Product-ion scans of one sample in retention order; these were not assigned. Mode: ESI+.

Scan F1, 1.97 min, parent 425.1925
Mass|I
128.0724|16
147.0903|19
177.0516|17
179.0726|11
185.0449|16
219.1047|9
227.0617|10
245.0858|9
245.1103|12
253.1208|14
297.9922|9
343.1082|10
365.1704|9
379.2116|10
383.1866|11
389.1309|9
405.1174|11
425.1886|100

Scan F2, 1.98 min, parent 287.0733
Mass|I
112.0731|10
126.9807|9
133.0988|9
165.0659|10
166.9967|11
167.0261|9
191.0616|12
204.0453|10
207.0648|14
233.0369|10
244.9385|16
248.0559|10
248.9663|11
256.0834|9
263.9170|14
265.0845|15
274.0911|9
287.0738|100

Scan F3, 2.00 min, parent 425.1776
Mass|I
85.0278|5
105.0197|6
124.0052|5
127.0377|15
139.1098|5
147.0836|4
173.0552|4
203.0520|11
219.0827|5
245.1123|9
257.1193|5
261.0819|6
278.1181|5
285.0880|5
302.0781|5
423.0959|9
423.1644|9
425.1775|100

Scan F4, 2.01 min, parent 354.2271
Mass|I
130.0860|100
131.0900|6
151.0774|3
332.0631|2
354.2267|86

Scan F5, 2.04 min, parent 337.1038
Mass|I
117.0097|6
119.0023|6
134.9967|6
147.0312|8
170.9389|6
211.0533|7
218.0742|6
219.0478|10
230.0888|6
238.0723|9
264.0553|13
276.0925|6
277.1073|8
301.1242|10
308.0389|7
324.0945|8
335.1858|9
337.1011|100

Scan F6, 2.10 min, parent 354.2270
Mass|I
130.0854|100
131.0885|6
151.0759|3
352.1616|2
354.2264|92

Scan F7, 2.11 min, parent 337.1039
Mass|I
116.9839|11
159.0823|7
162.1054|7
174.0835|8
182.9965|8
195.1007|12
263.0096|8
267.0071|7
279.1526|7
293.0611|8
296.0618|7
299.1102|8
312.9532|10
315.3104|7
319.0996|11
324.0908|7
335.1737|7
337.1034|100

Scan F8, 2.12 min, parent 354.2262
Mass|I
97.0658|3
105.0213|4
130.0574|4
130.0854|100
131.0880|8
151.1165|3
161.1283|3
203.0413|4
219.0118|3
231.0527|4
249.0580|3
280.0630|3
311.0797|3
331.0693|3
341.0779|3
352.1450|4
352.1835|3
354.2270|98

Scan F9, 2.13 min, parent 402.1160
Mass|I
85.0279|15
87.0447|7
151.0717|8
155.0834|6
161.1336|9
217.0542|10
223.0791|11
239.1253|6
240.1281|6
241.0579|9
249.0391|7
309.0992|9
312.1100|7
323.9343|6
362.0153|6
383.0011|6
400.2137|6
402.1182|100

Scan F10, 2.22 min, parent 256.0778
Mass|I
98.9712|19
105.0685|24
109.0615|14
116.9860|27
119.0876|17
140.9885|14
147.1192|28
158.9966|52
173.0136|17
177.0076|34
189.1260|36
191.0267|13
205.0501|14
207.1374|100
219.0207|16
229.0504|15
244.9992|19
256.0786|42

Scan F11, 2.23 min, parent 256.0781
Mass|I
147.1136|30
168.0468|31
171.1235|22
177.0023|28
189.0552|29
191.0219|65
201.0040|25
207.1387|100
215.0369|20
227.0711|35
229.0498|86
234.9449|31
235.8228|22
237.0326|41
238.0571|22
243.0667|24
244.9947|38
245.0594|27

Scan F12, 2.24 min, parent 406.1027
Mass|I
85.0264|19
147.0400|18
151.1158|18
169.1060|14
196.0273|14
210.0370|28
219.0147|29
225.1550|13
249.0568|14
261.0469|15
263.0421|26
300.0844|15
333.0788|24
359.0468|26
361.1151|16
377.0519|22
395.0633|20
406.1035|100

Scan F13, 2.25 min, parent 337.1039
Mass|I
98.9763|7
127.0385|5
154.0428|5
183.0479|5
248.0728|5
255.1471|5
266.0396|8
289.1213|5
290.7973|6
305.0981|9
309.0484|5
312.9230|6
326.0155|7
326.0638|23
326.1554|6
330.1214|8
335.1336|5
337.1049|100

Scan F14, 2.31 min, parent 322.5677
Mass|I
98.9748|13
147.0461|24
148.0493|9
163.1420|10
188.0270|12
191.0210|12
197.0307|10
227.0349|9
236.0389|14
241.0427|11
245.0381|23
283.0662|15
291.0840|10
302.0537|19
311.0578|18
313.0742|25
320.0659|100
320.9738|10

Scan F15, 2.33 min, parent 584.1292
Mass|I
137.0635|31
145.0533|27
150.0561|25
160.0248|26
205.0858|41
313.0670|52
314.0690|28
321.0010|35
387.0405|46
397.0897|40
415.1010|26
433.1145|39
434.1091|26
455.0881|26
467.0966|45
565.1080|25
565.1528|35
584.1351|100

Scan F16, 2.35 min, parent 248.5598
Mass|I
86.0321|11
127.0411|26
135.1002|14
151.0383|100
152.0561|16
179.0812|10
190.0230|12
200.0560|10
201.1659|12
201.9866|9
203.0312|24
207.0668|9
219.0176|10
221.0490|10
229.1078|10
237.0569|60
244.9914|13
246.0544|18

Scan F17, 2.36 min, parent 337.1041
Mass|I
123.1136|6
135.0432|7
148.0598|6
163.0750|6
187.0722|6
197.0424|8
216.9813|9
237.0290|8
243.1011|11
251.0465|6
264.0929|7
265.2450|7
275.1200|6
305.1602|7
313.2307|6
335.1321|7
335.2191|9
337.1050|100

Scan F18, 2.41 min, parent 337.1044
Mass|I
119.0889|7
134.9984|6
160.0247|7
177.0018|9
191.0389|6
203.0236|7
205.1050|7
259.0515|7
269.0635|7
285.0385|8
287.0546|22
294.0738|6
296.9854|7
301.1107|6
312.1181|9
322.0957|8
324.0880|7
337.1027|100

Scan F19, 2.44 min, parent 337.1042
Mass|I
97.0284|7
127.0043|5
127.0358|6
146.0508|6
163.0639|6
228.0645|5
229.0854|7
234.9881|6
237.0660|6
245.0366|6
259.0499|8
273.1290|8
277.0514|5
295.9893|6
300.1648|5
307.1295|5
335.3194|6
337.1026|100

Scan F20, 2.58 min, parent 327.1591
Mass|I
139.1198|9
145.0997|12
159.0899|8
163.0785|9
229.0791|9
237.0390|13
241.0492|18
245.0073|10
250.0465|10
253.0983|8
259.0988|19
265.1122|10
271.0957|24
285.1189|20
287.0779|9
289.1439|19
297.1132|13
327.1552|100

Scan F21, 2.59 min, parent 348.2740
Mass|I
116.9777|40
174.0556|45
203.1745|52
239.0786|66
245.0395|54
247.0526|72
263.0589|42
294.2365|48
295.0762|40
307.0999|58
321.1147|52
328.0831|98
328.2551|43
329.1367|94
330.2242|42
330.2584|100
335.0720|52
346.2571|43

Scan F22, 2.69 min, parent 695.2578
Mass|I
145.0442|19
175.0336|19
207.0645|100
263.0925|33
271.0609|33
281.1054|68
282.1085|27
299.0746|21
299.1151|80
300.1214|39
317.1255|41
341.1406|20
363.0334|22
385.1096|24
403.1317|23
505.2425|43
523.2647|20
692.2822|20

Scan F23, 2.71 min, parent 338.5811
Mass|I
118.9134|35
135.1198|29
151.0766|39
175.9661|27
177.0055|29
191.0233|30
200.9792|33
219.0147|51
241.0740|31
271.0627|100
287.0395|33
287.1211|30
296.9151|31
309.0602|29
314.9227|29
315.0237|30
315.1010|31
329.8057|30

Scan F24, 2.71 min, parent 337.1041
Mass|I
95.0829|11
130.0682|9
177.0515|9
182.9962|12
219.1044|11
238.1256|16
268.0862|9
271.0535|28
272.0638|11
277.1007|9
282.3545|11
308.9014|9
309.0604|9
317.0639|9
317.1066|9
328.0240|9
328.1348|10
337.1024|100

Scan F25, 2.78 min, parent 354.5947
Mass|I
149.0676|12
153.0181|44
177.0534|32
187.0178|12
218.9970|19
235.1079|13
237.0274|15
261.0208|12
289.1106|13
298.0830|18
301.0673|22
303.0885|54
304.0691|12
325.0850|63
334.0796|62
343.0872|100
343.3492|11
344.0892|16

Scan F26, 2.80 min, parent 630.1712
Mass|I
85.0280|14
129.0535|12
153.0168|19
177.0545|18
207.0674|11
303.0861|100
304.0883|12
331.0945|8
359.0484|9
377.0521|9
395.0714|6
449.1463|19
465.1419|15
476.1148|25
477.1161|7
611.1941|10
612.2010|5
630.1705|53

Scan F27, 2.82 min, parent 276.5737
Mass|I
98.9745|10
119.0485|12
124.9909|13
143.0010|9
147.0424|18
175.0374|32
177.0072|8
179.0221|10
203.0222|34
207.0644|100
208.0661|10
221.0311|14
222.0464|41
231.0524|12
242.0640|9
256.0572|53
263.0444|14
265.0666|46

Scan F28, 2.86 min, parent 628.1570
Mass|I
179.1078|12
207.0667|23
286.0488|13
288.2408|9
301.0714|100
302.0728|12
305.2473|23
323.2570|10
331.0978|11
339.0196|10
341.2685|14
357.0316|16
359.2811|30
393.0499|22
463.1329|17
609.1862|22
626.2915|9
628.1489|19

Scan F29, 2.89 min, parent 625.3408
Mass|I
109.0983|29
123.1164|54
135.1176|38
137.0558|30
151.1144|31
153.1239|26
169.1206|28
170.1242|31
177.0543|50
197.1162|28
207.0650|52
287.2470|28
305.2438|62
321.2396|38
339.2516|28
341.2662|40
361.1123|32
622.0323|100

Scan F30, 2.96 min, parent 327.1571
Mass|I
83.0507|10
145.0240|9
149.0587|31
150.0531|9
205.1202|10
231.0512|9
239.0676|26
241.0508|20
241.1337|11
243.0611|13
255.0665|8
256.0728|10
271.0965|13
286.1325|8
287.0487|10
297.1090|20
302.0702|11
327.1535|100

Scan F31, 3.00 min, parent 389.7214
Mass|I
130.0697|6
136.0733|7
159.0890|13
174.0500|7
199.0163|5
207.0664|23
234.9891|6
254.1582|9
298.1631|11
304.6696|6
340.2166|9
347.7300|5
349.1429|15
357.1491|6
358.2013|6
375.7267|7
376.2224|12
389.7243|100

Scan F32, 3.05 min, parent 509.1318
Mass|I
165.0885|19
175.0370|31
177.0525|21
191.0818|24
207.0674|87
282.0821|19
299.0813|16
303.0852|14
307.1264|18
341.0317|22
377.0490|17
395.0650|15
451.1513|15
473.2239|14
476.1666|15
494.1771|100
495.1790|19
509.1335|95

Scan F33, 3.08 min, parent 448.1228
Mass|I
127.0367|5
128.0600|12
129.0712|9
145.0643|19
146.0618|6
157.0642|100
158.0657|7
200.0694|74
201.0729|11
213.0371|5
231.0383|4
242.0779|6
260.0804|6
276.1005|4
371.1225|5
430.1139|9
435.1288|4
446.1701|6

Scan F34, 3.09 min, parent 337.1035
Mass|I
98.0688|6
98.9781|6
146.8348|6
166.0526|6
189.1237|6
201.0054|6
220.0915|7
247.1309|7
270.0985|8
274.1332|7
289.0948|7
291.0514|6
292.0994|7
312.9297|11
318.1073|11
326.0617|7
328.1558|7
337.1007|100

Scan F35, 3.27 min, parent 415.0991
Mass|I
107.0850|10
185.0137|9
191.0296|13
199.0383|12
203.0758|11
228.0977|9
236.0956|11
241.1095|10
247.0208|13
287.1336|14
312.0831|9
352.0246|10
365.1103|9
368.1448|10
405.1859|12
406.1409|9
413.2677|11
415.0995|100

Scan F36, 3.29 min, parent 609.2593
Mass|I
119.0484|2
147.0428|8
175.0383|23
207.0648|100
208.0670|13
351.1058|3
369.1158|16
370.1173|3

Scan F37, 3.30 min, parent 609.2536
Mass|I
147.0453|4
175.0385|17
207.0647|100
208.0696|8
209.0744|2
351.1088|5
369.1143|22
370.1187|3
607.2910|2

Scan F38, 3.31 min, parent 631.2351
Mass|I
175.0408|22
177.0493|6
207.0638|42
207.1329|6
208.0684|12
209.0822|9
211.1136|6
229.0872|6
289.0983|8
355.1444|5
369.1051|6
409.1094|76
410.1131|10
517.3343|6
628.2248|6
628.2866|12
629.2195|22
631.2366|100

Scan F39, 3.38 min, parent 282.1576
Mass|I
149.0981|45
151.1007|44
153.0223|53
173.0538|68
177.0077|52
191.1119|44
200.1251|38
209.1269|49
219.0162|38
223.1166|59
250.0845|44
257.0377|47
263.1484|48
264.1666|45
269.0003|48
273.1501|100
280.1645|38
282.1574|74

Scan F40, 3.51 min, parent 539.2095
Mass|I
221.1556|8
229.0872|12
270.1212|9
271.1291|9
281.0769|15
290.9057|8
397.7910|8
422.1292|10
435.1756|8
453.1243|8
453.1709|75
454.1774|14
455.1786|10
457.6761|10
498.4896|19
507.5041|7
509.9864|9
539.2104|100

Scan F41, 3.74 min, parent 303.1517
Mass|I
172.0691|9
207.0899|12
212.9522|12
213.9349|8
237.0245|10
240.9325|12
245.0887|15
245.8931|9
256.0989|16
258.1201|9
260.9350|9
284.0988|10
287.0096|12
288.1464|16
290.0816|14
291.0847|10
300.8903|9
303.1505|100

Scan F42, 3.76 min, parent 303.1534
Mass|I
123.0444|57
176.0383|34
177.0034|32
183.0739|43
217.1693|49
219.0114|39
237.0292|46
240.1075|41
245.0980|50
256.1021|92
259.1053|100
260.0978|58
263.8918|32
280.0099|41
286.9958|46
292.1212|43
294.1439|51
296.1305|51

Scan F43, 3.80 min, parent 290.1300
Mass|I
92.0542|58
105.0355|82
133.1082|58
158.9504|64
161.0103|54
161.0852|54
177.0050|54
183.0658|58
188.1608|50
217.1984|66
229.0839|88
230.0810|76
233.1028|100
251.0571|60
259.0527|92
266.0477|56
273.0609|56
276.0863|52

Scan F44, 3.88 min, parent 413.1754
Mass|I
88.9531|12
119.0466|13
133.0970|14
173.0151|12
227.0827|23
262.0912|12
276.0970|14
316.8470|16
342.0821|12
353.0223|12
360.3798|12
361.1016|12
368.8225|15
368.8839|25
383.6804|15
388.8929|15
406.9044|19
413.1777|100

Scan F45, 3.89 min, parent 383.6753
Mass|I
205.0618|1
230.1051|2
251.0751|1
268.0655|1
304.1316|1
311.1525|1
327.1344|1
341.6662|1
355.1764|2
360.6762|2
361.1671|2
368.6712|3
369.1730|3
369.6835|2
374.6707|12
375.1700|3
376.6827|2
383.6764|100

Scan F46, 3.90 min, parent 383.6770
Mass|I
136.0722|1
191.0387|1
193.1327|1
224.2260|1
313.1377|2
326.1747|1
354.6738|2
360.6694|2
361.1768|1
368.6735|4
369.1644|1
369.6761|3
370.1792|1
370.6837|1
374.6721|11
375.1748|5
375.6764|1
383.6772|100

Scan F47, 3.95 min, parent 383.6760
Mass|I
100.9049|5
130.0640|7
170.0488|5
197.0974|5
226.0557|5
239.1124|5
268.0609|7
268.8229|6
281.0833|5
319.1579|7
340.6689|5
360.6705|8
363.0451|5
368.6689|6
369.1675|6
374.6741|8
375.1771|15
383.6743|100

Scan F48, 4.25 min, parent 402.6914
Mass|I
130.0638|13
131.0719|6
146.0615|4
170.0574|5
174.0489|4
209.0911|6
217.1050|4
237.1287|4
272.0027|4
301.0765|5
338.1266|6
338.6636|5
345.0894|5
353.1697|8
374.9066|5
381.1244|4
391.6722|4
402.6906|100

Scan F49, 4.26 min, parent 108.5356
Mass|I
87.0023|67
95.0121|50
95.0324|35
96.0072|100
99.0119|40

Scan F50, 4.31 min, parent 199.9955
Mass|I
106.9904|12
140.9585|10
143.0876|10
150.9859|12
156.9623|9
158.0024|58
158.9627|20
159.0358|11
175.9728|11
176.0129|10
176.9781|85
181.9851|10
185.0470|16
188.1059|9
194.0314|12
194.0499|13
194.9909|19
199.9972|100

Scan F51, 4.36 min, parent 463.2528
Mass|I
85.0264|11
127.0380|19
133.0642|15
135.1149|10
151.0686|9
161.1335|12
162.1358|15
179.1441|56
197.1524|13
237.1437|12
271.1187|10
287.1642|15
305.1740|29
323.1862|81
324.1958|19
341.1949|100
342.2061|13
359.2121|25

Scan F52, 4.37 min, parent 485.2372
Mass|I
85.0568|4
106.0779|4
176.7903|4
259.1010|4
295.1131|4
296.8439|4
306.9523|4
348.8736|5
354.1129|4
397.8853|3
399.1997|54
400.2066|11
405.1377|4
405.6669|4
428.8609|5
474.9851|4
483.2335|5
485.2354|100

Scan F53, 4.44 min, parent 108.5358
Mass|I
87.0024|6
87.1757|3
96.0082|13
97.7612|9
98.5119|100
98.5441|4
98.5823|4
98.6304|5
98.6982|4
106.5390|8

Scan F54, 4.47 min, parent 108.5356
Mass|I
87.0029|20
89.5045|16
95.9928|11
98.5117|100
100.2308|5

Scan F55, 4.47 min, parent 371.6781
Mass|I
185.0895|9
191.0246|7
202.0937|9
218.8807|9
247.1334|7
253.1253|8
275.1431|9
310.1185|9
325.9321|10
327.1550|18
343.1158|8
344.7663|10
349.1853|11
349.6602|12
350.1687|9
354.8850|10
362.6708|11
371.6750|100

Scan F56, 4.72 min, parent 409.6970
Mass|I
130.0665|6
131.0613|3
203.0633|3
218.0861|5
239.1055|3
253.9937|3
280.1250|3
347.1659|3
348.2631|4
352.2272|3
360.1817|4
381.7113|3
385.1714|3
388.4644|4
388.8858|6
389.8927|4
395.6991|4
409.6965|100

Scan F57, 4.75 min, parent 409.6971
Mass|I
130.0668|19
203.1849|19
225.0796|15
271.9269|14
299.9037|19
308.3827|24
310.9097|16
320.0797|15
351.3274|17
364.8530|15
370.3655|13
371.9594|14
373.8992|14
374.6783|16
377.8868|14
387.3953|15
388.9035|22
409.6983|100

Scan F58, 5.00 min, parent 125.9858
Mass|I
81.0341|8
84.9591|100
97.0333|11
102.9689|6
108.0414|8
111.0374|13
115.0308|11
125.9871|24

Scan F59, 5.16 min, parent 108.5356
Mass|I
87.0030|20
95.0055|11
96.0056|31
96.5171|9
97.5162|24
98.5111|100

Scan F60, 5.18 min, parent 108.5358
Mass|I
77.9974|100
95.0342|97
99.8887|32
101.9515|71

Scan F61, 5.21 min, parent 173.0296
Mass|I
84.9596|15
87.0439|6
116.9884|8
122.0201|24
123.9669|11
133.0051|6
150.0137|100
152.0308|7
163.9620|6

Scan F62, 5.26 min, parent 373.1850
Mass|I
111.0418|14
129.0535|12
147.0625|11
169.0165|8
169.0842|19
173.8466|8
187.0974|25
197.0081|15
227.1249|11
245.1410|13
313.0674|17
327.0414|13
327.1597|9
338.0745|14
345.0589|51
355.2156|8
360.0838|15
373.1810|100

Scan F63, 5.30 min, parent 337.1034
Mass|I
91.0558|11
98.9821|14
126.8340|14
158.0555|10
161.1376|14
194.0544|11
229.0801|16
234.7409|11
236.1176|11
261.8385|14
274.0986|10
289.0340|13
299.9202|17
310.9050|11
317.9297|11
324.8246|11
335.2184|16
337.1022|100

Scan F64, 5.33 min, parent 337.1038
Mass|I
153.0073|7
163.1509|6
200.1447|6
203.0603|6
234.0868|13
237.1226|9
243.0969|8
253.1078|7
263.8744|6
274.0917|6
278.9092|11
282.9125|6
314.9168|10
314.9944|6
330.9223|7
335.1337|6
335.1852|14
337.1029|100

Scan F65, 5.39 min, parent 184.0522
Mass|I
83.9262|9
125.0059|7
128.0626|7
130.0364|7
134.9973|10
141.9587|8
143.0183|8
152.0689|7
155.0634|6
155.0838|11
159.9631|16
161.0350|29
169.1260|8
170.0415|100
173.0406|14
179.0459|84
182.0500|53
184.0561|13

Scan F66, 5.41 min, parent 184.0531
Mass|I
127.9629|8
131.9777|23
133.9773|9
134.0148|13
142.9843|10
143.0524|8
152.0300|14
155.0833|14
157.0634|13
159.9693|32
161.0402|71
162.0357|10
168.0429|13
170.0407|86
170.9904|9
177.9782|8
179.0465|100
182.0505|62

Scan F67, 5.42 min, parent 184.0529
Mass|I
96.9943|18
113.9643|19
119.9579|13
131.9733|13
133.9828|26
141.9558|29
152.0283|17
155.0655|19
156.0882|18
159.9428|12
159.9695|32
160.9775|17
161.0364|53
170.0447|100
178.9973|23
179.0485|26
181.0340|15
182.0463|40

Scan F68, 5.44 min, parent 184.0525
Mass|I
84.9611|13
97.9676|37
141.9583|37
143.0228|12
143.9895|14
147.0394|21
152.0328|27
156.0439|13
159.9668|24
160.8848|13
161.0359|86
163.9635|11
168.0580|12
170.0416|100
179.0483|28
179.9807|16
182.0486|13
184.0531|23

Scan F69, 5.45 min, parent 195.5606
Mass|I
109.0994|7
129.0681|12
133.0417|7
143.0243|7
147.0428|6
152.0315|24
155.0865|13
157.0641|11
161.0351|84
170.0412|100
171.0352|10
173.0471|10
174.9767|6
179.0089|6
179.0454|62
182.0487|24
184.0530|20
193.0566|46

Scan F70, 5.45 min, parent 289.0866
Mass|I
160.0491|4
161.0371|4
170.0434|4
175.0348|4
183.0791|7
187.0420|8
211.0738|5
213.0531|5
229.0862|20
251.0628|10
257.0628|17
257.2966|4
266.0704|75
267.0757|7
275.0737|100
276.0786|4
285.0402|7
287.0841|6

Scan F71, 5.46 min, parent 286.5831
Mass|I
148.0099|8
170.0411|8
211.0735|13
214.0723|6
220.9311|10
227.0313|6
229.0869|26
232.1120|6
248.0627|6
249.8989|6
257.0639|55
257.2534|6
263.8981|5
266.0695|82
273.0751|15
275.0156|6
275.0738|100
277.8211|6

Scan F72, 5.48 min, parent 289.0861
Mass|I
155.0846|4
165.0691|8
168.0554|4
175.0392|8
183.0761|5
211.0726|10
229.0861|24
248.0591|14
251.0661|10
257.0647|35
266.0696|72
266.2832|5
267.0694|7
268.0710|4
275.0739|100
276.0761|7
278.0841|6
285.0443|5

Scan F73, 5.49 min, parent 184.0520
Mass|I
106.0258|16
128.0601|15
141.1130|14
141.9560|38
152.0232|23
155.0855|26
159.9675|34
161.0358|96
170.0045|17
170.0423|100
171.0452|21
171.8738|14
173.0458|36
179.0455|93
179.9498|14
181.0722|22
182.0431|14
184.0481|28

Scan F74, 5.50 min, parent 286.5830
Mass|I
113.0570|13
155.0370|13
155.0842|12
171.0028|14
175.0389|35
213.0639|15
228.0770|12
229.0872|54
252.9713|13
257.0761|20
262.9377|14
266.0675|61
269.9098|13
275.0080|13
275.0461|14
275.0752|100
276.1382|20
284.9713|17

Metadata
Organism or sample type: Citrus sinensis
Instrument: maXis 4G
Study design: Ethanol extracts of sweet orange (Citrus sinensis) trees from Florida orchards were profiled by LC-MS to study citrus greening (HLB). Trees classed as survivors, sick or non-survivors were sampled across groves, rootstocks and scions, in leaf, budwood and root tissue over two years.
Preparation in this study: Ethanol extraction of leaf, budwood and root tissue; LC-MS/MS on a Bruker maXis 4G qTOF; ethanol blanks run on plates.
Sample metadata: extract: ethanol; setting: orchard grove; disease rating: 5; strain: Hamlin scion; material: Leaf; genotype: rootstock Swingle; health: Sick
Data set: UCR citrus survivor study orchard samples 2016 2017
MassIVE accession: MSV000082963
